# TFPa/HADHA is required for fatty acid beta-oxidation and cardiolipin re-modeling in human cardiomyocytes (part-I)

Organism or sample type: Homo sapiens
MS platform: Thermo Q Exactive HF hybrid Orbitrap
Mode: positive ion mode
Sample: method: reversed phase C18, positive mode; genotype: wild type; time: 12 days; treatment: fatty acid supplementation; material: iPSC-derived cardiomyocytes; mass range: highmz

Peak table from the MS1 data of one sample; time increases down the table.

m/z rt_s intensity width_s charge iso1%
1727.832 555 2.6e4 2 - -
1668.348 555 2.5e4 3 - -
1433.984 555 2.5e4 1 - -
1560.931 556 2.2e5 6 1 57
1561.432 556 1.7e5 6 1 40
1517.444 556 1.6e5 6 - -
1589.408 556 1.4e5 7 1 102
1546.966 556 1.2e5 8 - -
1616.899 556 9.7e4 5 1 102
1530.445 556 9.3e4 6 - -
1585.918 556 9.1e4 7 1 88
1539.944 556 8.4e4 6 1 99
1540.103 556 7.7e4 5 1 50
1595.890 556 7.5e4 8 - -
1639.878 556 7.3e4 8 1 60
1525.426 556 6.9e4 5 - -
1566.908 556 6.1e4 6 - -
1553.905 556 5.9e4 8 1 91
1706.825 556 5.9e4 5 - -
1469.234 556 5.8e4 5 1 95
1627.859 556 5.2e4 3 - -
1496.200 556 5.2e4 5 - -
1526.915 556 5.1e4 6 2 98
1608.890 556 4.7e4 5 1 73
1713.804 556 4.7e4 6 - -
1698.836 556 4.7e4 3 - -
1600.402 556 4.6e4 7 - -
1622.889 556 4.5e4 6 - -
1594.381 556 4.5e4 8 2 155
1723.828 556 4.3e4 5 1 73
1565.112 556 4.2e4 5 - -
1634.368 556 4.1e4 3 - -
1571.423 556 4.0e4 6 - -
1614.376 556 3.9e4 3 - -
1659.358 556 3.8e4 6 1 142
1495.253 556 3.8e4 4 - -
1700.842 556 3.7e4 6 1 124
1762.815 556 3.7e4 2 - -
1597.392 556 3.5e4 8 1 96
1567.120 556 3.5e4 4 - -
1744.832 556 3.3e4 1 - -
1655.354 556 3.3e4 4 - -
1680.349 556 3.2e4 3 - -
1680.847 556 2.9e4 3 1 120
1691.339 556 2.9e4 5 - -
1501.095 556 2.7e4 4 - -
1523.481 556 8.6e4 6 - -
1585.394 556 3.7e4 6 - -
1676.341 556 4.9e4 6 2 117
1628.379 556 4.0e4 7 - -
1580.131 556 3.0e4 4 - -
1767.781 556 2.9e4 2 - -
1537.940 557 1.3e5 6 1 89
1528.442 557 9.8e4 5 1 73
1528.940 557 8.8e4 5 - -
1631.893 557 8.1e4 5 1 90
1648.367 557 7.2e4 7 - -
1597.898 557 7.1e4 8 1 73
1587.921 557 6.4e4 6 - -
1678.848 557 5.8e4 7 - -
1568.925 557 5.3e4 4 - -
1604.416 557 5.0e4 5 - -
1658.365 557 4.5e4 5 - -
1549.915 557 4.5e4 7 - -
1707.820 557 3.6e4 1 - -
1538.432 557 3.2e4 4 1 121
1670.364 557 3.0e4 2 - -
1774.787 557 3.0e4 4 - -
1651.366 557 2.8e4 4 - -
1740.823 557 2.7e4 5 1 100
1860.765 557 2.6e4 7 - -
1619.388 557 8.4e4 8 1 88
1602.412 557 7.9e4 7 - -
1566.407 557 5.2e4 6 - -
1633.378 557 5.0e4 4 - -
1580.422 557 4.5e4 6 2 169
1688.889 557 4.2e4 6 1 115
1685.877 557 4.1e4 6 1 140
1754.778 557 3.7e4 5 - -
1747.832 557 3.3e4 3 2 119
1644.371 557 3.2e4 4 2 232
1612.942 557 3.2e4 4 - -
1777.287 557 3.2e4 2 2 209
1550.426 557 3.0e4 5 - -
1492.934 557 2.5e4 3 - -
1482.027 557 1.5e5 5 1 23
1641.903 557 5.0e4 6 - -
1665.870 557 4.6e4 3 - -
1750.778 557 4.3e4 9 - -
1679.353 557 3.9e4 5 2 110
1646.370 557 3.8e4 3 - -
1699.839 557 3.7e4 7 - -
1687.341 557 3.5e4 6 - -
1737.804 557 3.3e4 4 - -
1675.343 557 2.6e4 6 2 265
1533.466 557 2.5e5 5 1 49
1522.477 557 2.4e5 5 - -
1659.873 557 1.6e5 7 1 130
1559.926 557 1.5e5 6 2 130
1544.461 557 1.5e5 5 - -
1618.889 557 1.3e5 7 - -
1588.903 557 1.2e5 8 1 143
1591.415 557 9.9e4 6 - -
1663.882 557 9.9e4 6 - -
1648.872 557 9.7e4 6 1 59
1574.442 557 9.1e4 6 - -
1529.942 557 8.6e4 8 - -
1717.830 557 8.3e4 7 1 99
1632.399 557 7.9e4 6 1 93
1721.832 557 7.7e4 10 1 80
1511.470 557 7.6e4 5 - -
1628.920 557 7.4e4 6 - -
1749.357 557 7.3e4 4 1 90
1662.374 557 7.1e4 4 2 209
1558.420 557 6.4e4 7 - -
1570.423 557 6.3e4 5 - -
1572.927 557 6.0e4 5 2 222
1776.791 557 5.5e4 7 1 120
1668.458 557 5.5e4 3 1 55
1570.911 557 5.4e4 2 - -
1645.896 557 5.3e4 9 - -
1599.403 557 5.3e4 6 - -
1610.881 557 4.7e4 7 - -
1707.327 557 4.4e4 3 1 88
1583.910 557 3.9e4 3 - -
1670.892 557 3.9e4 4 1 57
1566.114 557 3.8e4 5 - -
1694.324 557 3.8e4 7 1 85
1542.448 557 3.8e4 3 - -
1562.933 557 3.7e4 5 - -
1672.361 557 3.7e4 3 - -
1763.801 557 3.7e4 3 - -
1782.796 557 3.6e4 3 - -
1689.349 557 3.6e4 6 1 133
1666.847 557 3.5e4 7 1 69
1682.854 557 3.5e4 4 - -
1627.380 557 3.5e4 2 - -
1756.793 557 3.5e4 7 1 103
1609.394 557 3.4e4 4 - -
1692.354 557 3.4e4 2 - -
1732.812 557 3.3e4 2 - -
1652.852 557 3.2e4 5 1 151
1708.839 557 3.2e4 6 - -
1275.949 557 3.2e4 2 - -
1742.830 557 3.1e4 3 1 104
1896.710 557 3.0e4 4 - -
1719.325 557 2.9e4 5 1 109
1321.953 557 2.9e4 2 - -
1672.840 557 2.9e4 4 1 153
1596.390 557 2.9e4 7 2 237
1496.259 557 2.8e4 3 - -
1746.311 557 2.6e4 2 1 124
1839.747 557 2.6e4 3 - -
1579.129 557 2.6e4 4 - -
1734.802 558 3.8e4 7 - -
1804.809 558 3.5e4 6 1 92
1629.381 558 3.5e4 8 1 133
1711.809 558 3.9e4 8 1 135
1573.935 559 9.8e4 2 - -
1665.461 559 6.8e4 3 1 139
1686.900 559 6.6e4 5 1 84
1661.375 559 5.3e4 5 - -
1629.926 559 5.0e4 5 1 74
1775.785 559 4.6e4 6 - -
1745.851 559 4.6e4 6 - -
1664.458 559 3.8e4 3 - -
1772.776 559 2.8e4 6 - -
1730.853 559 2.7e4 3 - -
1593.402 559 2.7e4 5 - -
1546.460 559 2.6e4 5 - -
1799.801 559 2.5e4 2 - -
1669.884 559 2.5e4 4 - -
1734.325 559 2.5e4 3 - -
1720.836 559 8.6e4 9 - -
1603.420 559 8.3e4 5 - -
1760.818 559 3.0e4 4 - -
1664.897 559 4.3e4 4 - -
1611.938 559 3.9e4 5 - -
1781.780 559 3.2e4 5 - -
1582.926 559 3.1e4 3 - -
1681.861 559 3.1e4 5 - -
1835.745 559 2.9e4 6 1 132
1683.872 559 2.9e4 4 1 151
1552.922 559 2.9e4 2 - -
1726.834 559 2.7e4 2 - -
1748.808 559 2.6e4 5 - -
1747.859 559 2.5e4 3 - -
1786.790 559 2.5e4 3 1 122
1689.870 559 2.8e4 4 - -
1746.858 561 3.4e4 5 - -
1627.921 561 2.7e4 2 - -
1628.943 561 5.4e4 8 1 84
1685.897 561 3.5e4 8 - -
1546.479 561 2.7e4 2 - -
1585.941 561 2.6e4 3 - -
1803.816 561 2.6e4 3 - -
1630.946 565 2.7e4 8 - -
1527.017 565 1.7e5 7 - -
1548.998 566 1.0e5 6 - -
1528.022 566 8.4e4 10 - -
1505.036 566 1.5e5 6 1 46
1569.979 566 9.8e4 7 1 98
1550.002 566 5.4e4 6 1 41
1627.940 566 4.3e4 7 - -
1529.027 566 3.4e4 6 - -
1521.058 566 1.6e5 6 1 84
1552.023 570 3.0e4 8 1 95
1427.999 572 8.8e4 7 1 84
1494.946 572 7.5e4 8 - -
1447.032 572 3.5e4 7 - -
1423.965 572 2.6e4 11 1 100
1755.790 573 2.8e4 6 - -
1577.917 573 1.5e5 7 1 100
1445.025 573 8.3e4 7 1 96
1637.877 573 6.9e4 7 1 75
1635.873 573 6.7e4 7 - -
1695.832 573 5.0e4 7 1 84
1693.828 573 4.2e4 6 - -
1579.921 573 1.3e5 7 1 72
1636.877 573 7.5e4 6 - -
1509.469 573 6.5e4 5 2 91
1499.481 573 3.0e4 4 - -
1754.788 573 2.7e4 6 - -
1496.464 574 2.6e4 5 - -
1621.406 574 3.1e4 5 - -
1520.461 574 6.4e4 5 1 83
1498.477 574 5.5e4 4 - -
1508.964 574 4.5e4 5 - -
1581.927 574 4.2e4 7 1 62
1694.834 574 4.1e4 6 - -
1549.435 574 3.5e4 4 - -
1491.958 574 3.1e4 5 - -
1677.855 574 2.9e4 5 - -
1578.415 574 2.9e4 5 1 93
1521.968 575 2.3e5 7 - -
1206.334 575 9.6e4 4 1 56
1522.477 575 8.3e4 5 - -
1513.939 575 4.2e4 5 1 78
1697.836 575 3.6e4 6 - -
1640.893 575 3.5e4 6 1 75
1621.901 575 3.0e4 6 1 88
1590.922 575 3.0e4 5 - -
1778.807 575 3.0e4 8 1 142
1573.893 575 2.9e4 6 - -
1650.879 575 2.8e4 5 - -
1533.468 575 7.8e4 5 2 106
1562.446 575 5.3e4 4 2 110
1619.905 576 3.6e4 7 1 120
1679.858 576 2.6e4 5 - -
1698.839 576 2.6e4 7 1 76
1559.932 576 2.5e4 3 1 76
1635.414 576 2.5e4 3 - -
1203.337 576 1.9e5 4 1 108
1603.933 576 1.6e5 6 1 113
1202.336 576 1.6e5 4 - -
1661.890 576 8.3e4 7 1 118
1500.066 576 8.1e4 5 1 29
1721.851 576 6.2e4 7 1 86
1510.983 576 5.8e4 5 1 106
1523.484 576 5.7e4 5 1 109
1539.958 576 4.7e4 5 1 92
1688.915 576 4.6e4 7 1 75
1561.942 576 3.9e4 6 - -
1607.940 576 3.9e4 7 - -
1591.425 576 3.6e4 6 2 138
1605.437 576 3.6e4 4 1 58
1563.953 576 3.3e4 6 - -
1777.801 576 3.3e4 6 - -
1598.914 576 3.0e4 7 1 94
1208.332 576 2.8e4 4 - -
1782.808 576 2.8e4 6 1 63
1647.918 576 2.6e4 7 - -
1655.859 576 2.5e4 6 1 92
1806.831 576 2.5e4 5 1 80
1535.485 576 7.6e4 4 1 53
1512.489 576 4.3e4 4 1 35
1563.449 576 3.9e4 4 - -
1588.948 576 3.4e4 7 - -
1532.464 576 3.2e4 6 2 189
1633.909 576 2.9e4 3 2 103
1620.402 576 2.9e4 4 2 151
1617.919 576 2.8e4 5 1 125
1536.992 576 2.8e4 4 - -
1724.852 576 2.7e4 6 1 72
1863.779 576 2.5e4 4 - -
1534.980 576 5.6e4 5 1 105
1687.911 576 3.7e4 6 - -
1575.959 576 3.5e4 3 2 113
1484.044 576 3.2e4 5 - -
1525.501 576 3.2e4 4 - -
1690.906 576 2.9e4 4 - -
1678.861 576 2.6e4 7 - -
1547.983 576 2.0e5 6 - -
1528.026 576 1.7e5 6 - -
1506.044 576 1.6e5 5 1 83
1606.940 576 8.9e4 6 - -
1530.038 576 7.2e4 5 - -
1511.485 576 6.6e4 5 - -
1546.477 576 6.5e4 5 1 67
1719.846 576 4.9e4 7 1 114
1780.810 576 4.9e4 5 1 62
1575.456 576 4.3e4 4 1 93
1723.852 576 4.1e4 6 - -
1597.908 576 3.2e4 6 - -
1604.434 576 3.0e4 6 - -
1748.871 576 3.0e4 4 - -
1542.962 576 2.7e4 5 - -
1666.907 577 3.0e4 6 - -
1617.942 577 3.1e4 2 - -
1646.918 577 2.7e4 7 - -
1631.961 578 4.6e4 7 - -
1552.018 578 4.5e4 6 - -
1747.869 578 3.4e4 4 - -
1550.010 578 1.1e5 6 1 79
1571.995 578 7.2e4 7 1 93
1629.955 578 3.7e4 6 1 147
1746.872 578 2.9e4 7 - -
1531.044 578 2.5e4 6 - -
1632.941 578 2.5e4 4 - -
1529.031 578 1.4e5 6 - -
1523.068 578 1.3e5 5 1 59
1348.983 578 4.2e4 3 1 85
1471.959 578 4.2e4 5 - -
1689.919 578 3.9e4 4 1 76
1283.860 578 3.1e4 7 - -
1278.905 579 2.6e4 7 - -
1496.963 591 3.7e4 8 - -
1451.997 592 7.0e4 9 1 83
1447.042 592 4.7e4 7 1 77
1430.015 592 4.6e4 7 1 90
1499.991 592 8.2e4 7 - -
1580.939 592 3.1e4 6 - -
1579.935 593 3.0e4 7 - -
1478.013 594 1.3e5 7 1 89
1456.031 594 1.1e5 6 1 84
1473.058 594 1.1e5 5 1 72
1521.976 594 7.7e4 7 1 86
1500.996 594 7.5e4 6 - -
1581.939 594 2.5e4 7 1 56
1547.993 595 6.3e4 7 - -
1482.046 595 8.7e4 7 - -
1526.007 595 6.6e4 7 1 88
1278.357 595 2.0e5 4 - -
1499.073 595 8.3e4 6 1 76
1548.996 595 5.6e4 6 1 51
1276.358 595 1.5e5 4 - -
1505.032 595 8.8e4 7 1 55
1605.951 595 2.6e4 7 - -
1606.955 596 2.8e4 7 - -
1277.358 596 1.9e5 4 - -
1279.357 596 1.5e5 4 1 63
1504.028 596 9.9e4 6 - -
1483.051 596 7.3e4 6 1 48
1501.083 596 2.8e4 5 - -
1508.063 597 3.1e4 6 1 89
1525.088 597 2.8e4 6 - -
1531.049 597 3.2e4 6 - -
1530.044 598 3.4e4 7 - -
1707.457 599 3.0e4 4 1 63
1706.453 600 2.7e4 3 - -
1732.468 600 4.1e4 4 1 122
1758.484 601 4.4e4 3 1 123
1369.167 601 5.1e4 4 1 55
1368.163 602 5.1e4 4 - -
1784.498 602 2.5e4 4 1 123
1454.013 612 2.6e4 10 - -
1242.115 612 2.5e4 3 1 92
1481.033 613 2.5e4 9 - -
1269.134 613 5.8e4 4 - -
1268.131 614 6.1e4 4 - -
1270.138 614 3.0e4 4 1 34
1351.377 614 1.6e5 4 1 114
1350.376 614 1.2e5 4 - -
1480.028 614 3.0e4 9 - -
1378.387 614 2.5e4 3 1 108
1356.373 614 2.9e4 4 - -
1863.550 614 2.7e4 7 - -
1758.484 615 6.5e4 3 - -
1784.500 615 9.8e4 4 1 125
1759.487 615 7.8e4 3 - -
1810.515 615 8.7e4 4 1 130
1294.144 615 5.7e4 3 1 95
1836.531 615 5.3e4 5 1 122
1683.456 616 4.2e4 3 - -
1708.469 617 6.1e4 3 1 119
1682.452 617 4.0e4 3 - -
1450.283 617 3.3e4 3 - -
1320.163 617 1.2e5 4 1 98
1734.484 617 5.6e4 5 - -
1451.286 618 2.9e4 4 - -
1735.487 618 6.9e4 4 - -
1322.169 618 6.3e4 4 - -
1476.299 618 3.8e4 3 1 108
1606.422 618 2.5e4 3 1 112
1217.991 619 2.6e4 4 1 94
1632.437 619 5.7e4 4 1 111
1503.317 619 3.1e4 3 - -
1658.452 620 1.5e5 4 1 110
1660.459 621 1.1e5 4 1 41
1760.496 621 7.2e4 5 1 111
